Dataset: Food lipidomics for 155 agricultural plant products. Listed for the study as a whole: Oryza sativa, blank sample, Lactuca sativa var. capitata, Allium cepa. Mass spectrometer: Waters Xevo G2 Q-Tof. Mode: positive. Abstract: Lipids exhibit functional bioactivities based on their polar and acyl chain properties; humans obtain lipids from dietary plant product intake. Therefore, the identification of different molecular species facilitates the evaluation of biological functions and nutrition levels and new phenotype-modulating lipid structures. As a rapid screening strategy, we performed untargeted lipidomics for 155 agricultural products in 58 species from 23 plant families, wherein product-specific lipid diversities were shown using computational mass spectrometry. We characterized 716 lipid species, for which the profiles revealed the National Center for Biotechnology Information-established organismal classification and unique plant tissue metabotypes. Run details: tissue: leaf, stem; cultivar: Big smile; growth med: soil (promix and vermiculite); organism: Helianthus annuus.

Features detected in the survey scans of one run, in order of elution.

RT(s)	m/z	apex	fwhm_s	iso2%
411	750.640	7.4e2	2	-
411	757.547	5.9e2	2	-
411	907.274	5.2e2	4	-
411	1078.864	5.1e2	3	-
411	1468.025	3.6e2	6	-
411	701.664	3.5e2	3	-
411	1445.977	8.7e2	9	-
411	171.150	7.9e2	2	-
411	1034.823	6.5e2	4	-
411	580.455	4.7e2	3	-
411	696.663	3.8e2	4	-
411	710.473	3.4e2	2	-
411	712.494	1.2e3	8	-
411	593.629	7.1e2	3	-
411	906.272	4.3e2	4	-
411	901.030	4.3e2	3	-
412	895.543	7.4e2	5	-
412	778.569	3.6e2	5	-
412	645.589	3.6e2	4	-
412	493.501	3.5e2	7	-
412	766.638	5.2e2	5	-
413	970.533	1.2e3	6	72
413	558.532	4.9e2	6	-
413	829.715	4.8e2	4	-
413	900.712	3.8e2	6	-
413	924.718	3.7e2	5	-
413	486.766	1.2e3	5	-
413	1462.996	1.1e3	4	-
413	872.649	9.4e2	5	-
413	628.585	5.7e2	4	-
413	886.764	4.8e2	4	-
413	759.554	4.3e2	6	-
413	901.544	3.6e2	6	-
414	688.491	9.6e2	8	-
414	575.568	8.8e2	5	-
414	485.767	8.6e2	6	-
414	783.571	6.0e2	4	-
414	924.667	5.9e2	5	-
414	886.622	5.4e2	3	-
414	563.572	5.4e2	5	-
414	722.706	5.4e2	4	-
415	813.671	7.9e2	6	-
415	190.958	5.8e2	8	-
415	547.502	5.5e2	5	-
415	575.539	4.5e2	3	-
416	716.507	4.7e2	4	-
416	510.522	3.5e2	5	-
417	1446.950	5.8e2	5	-
417	756.553	1.1e3	13	-
417	1439.994	8.1e2	4	-
417	812.624	6.7e2	2	-
417	1448.962	5.7e2	8	-
417	781.555	5.4e2	3	-
417	734.648	5.2e2	2	-
417	580.460	1.4e3	2	-
417	886.745	1.2e3	3	-
417	716.524	7.4e2	1	-
417	1010.850	7.4e2	4	-
417	876.705	5.4e2	4	-
417	892.557	3.9e2	5	-
417	783.585	3.3e2	3	-
418	847.293	7.2e2	4	-
418	171.155	4.2e2	2	-
418	692.510	4.1e2	4	-
418	125.109	3.5e2	2	-
418	715.512	9.7e2	9	-
418	1438.998	5.5e2	1	-
418	1467.045	5.3e2	2	-
418	627.568	3.6e2	5	-
418	747.605	8.2e2	3	-
418	688.501	5.8e2	15	-
418	710.474	4.9e2	2	-
418	614.613	4.5e2	2	-
419	886.728	1.1e3	4	-
419	552.433	6.5e2	2	-
419	757.545	3.5e2	2	-
419	786.596	3.3e2	2	-
419	735.673	5.7e2	2	-
419	871.713	4.8e2	2	-
419	1445.934	4.6e2	4	-
419	717.518	3.9e2	3	-
419	581.464	5.0e2	8	-
419	784.576	5.0e2	2	-
419	1011.877	4.0e2	2	-
419	597.498	3.8e2	7	-
419	759.574	9.2e2	3	-
419	188.962	7.6e2	6	-
419	1447.957	6.7e2	4	-
419	884.717	6.2e2	4	-
419	111.093	5.5e2	2	-
419	750.637	4.9e2	2	-
419	846.308	4.2e2	4	-
419	717.533	4.2e2	4	-
419	1469.977	3.9e2	2	-
420	885.715	7.1e2	13	-
420	551.424	4.0e2	15	-
420	734.667	7.8e2	3	-
420	170.130	7.4e2	15	-
420	589.593	3.2e2	4	-
420	764.694	1.1e3	3	-
420	765.719	7.2e2	4	-
421	765.707	9.8e2	4	-
421	727.615	8.3e2	5	-
421	891.520	6.6e2	5	-
421	718.525	4.3e2	5	-
421	573.489	3.3e2	4	-
422	894.543	9.1e2	11	-
422	687.624	7.1e2	5	-
422	725.684	5.6e2	5	-
422	688.475	5.3e2	9	-
422	118.087	4.8e2	5	-
422	908.535	4.5e2	7	-
422	167.036	3.3e2	6	-
423	712.491	1.3e3	18	-
423	493.494	7.0e2	17	-
423	873.706	6.4e2	6	-
423	697.469	4.2e2	6	-
423	792.594	4.1e2	4	-
424	188.956	1.0e3	8	-
424	1010.840	8.6e2	6	-
424	759.563	7.9e2	8	-
424	713.506	7.9e2	8	-
424	1011.823	5.0e2	7	-
424	900.707	4.8e2	6	-
424	942.642	4.0e2	5	-
424	884.697	8.0e2	7	-
424	778.526	6.1e2	11	-
424	784.537	3.3e2	9	-
424	171.148	3.2e2	8	-
425	576.553	1.4e3	7	-
425	888.765	1.0e3	8	-
425	782.561	8.5e2	11	-
425	1440.992	7.5e2	13	-
425	577.545	5.3e2	6	-
425	190.961	5.0e2	10	-
425	1446.945	4.6e2	9	-
425	392.291	4.2e2	7	-
425	191.182	3.8e2	8	-
426	817.604	9.9e2	5	-
426	688.489	9.3e2	9	-
426	929.730	8.9e2	7	-
426	1449.952	5.6e2	12	-
426	710.472	4.6e2	8	-
426	237.114	4.4e2	8	-
426	576.512	3.8e2	7	-
426	886.705	3.2e2	6	-
428	714.497	1.5e3	13	-
428	170.130	9.9e2	15	-
428	691.512	8.9e2	17	-
428	894.531	8.1e2	8	-
428	169.134	8.0e2	8	-
428	698.582	7.1e2	8	-
428	191.107	6.3e2	7	-
428	118.085	4.2e2	9	-
428	895.519	4.0e2	8	-
428	1036.846	3.3e2	7	-
429	697.480	5.3e2	6	-
429	808.694	4.2e2	5	-
431	960.756	1.0e3	6	-
431	779.539	8.1e2	9	-
431	149.023	7.5e2	14	-
431	895.561	4.3e2	11	-
431	125.109	3.7e2	6	-
431	918.752	1.5e3	5	-
431	1080.862	7.6e2	5	-
431	901.023	5.2e2	5	-
431	873.657	5.1e2	7	-
431	905.740	4.5e2	5	-
431	1221.919	3.5e2	8	-
432	780.561	6.0e2	11	-
432	171.144	4.2e2	3	-
432	1441.941	3.7e2	5	-
433	298.274	1.1e3	3	-
433	759.572	7.4e2	3	-
433	188.960	6.6e2	4	-
433	907.520	4.5e2	5	-
433	559.540	7.7e2	4	-
433	691.492	6.0e2	4	-
433	870.654	5.0e2	6	-
433	857.497	4.5e2	2	-
433	900.527	3.6e2	3	-
433	1469.942	3.3e2	11	-
434	576.574	9.5e2	5	-
434	879.687	8.8e2	3	-
434	898.738	6.4e2	7	-
434	149.937	4.9e2	8	-
434	597.487	4.2e2	6	-
434	1464.982	1.4e3	6	-
434	689.499	4.7e2	15	-
434	898.713	4.4e2	2	-
434	900.752	3.7e2	3	-
434	1018.598	3.7e2	1	-
434	870.685	1.2e3	4	-
434	873.579	8.4e2	8	-
434	786.600	6.1e2	4	-
434	338.337	4.5e2	16	-
434	859.520	4.0e2	2	-
434	872.650	4.0e2	3	-
434	443.363	3.8e2	4	-
435	853.708	7.0e2	2	-
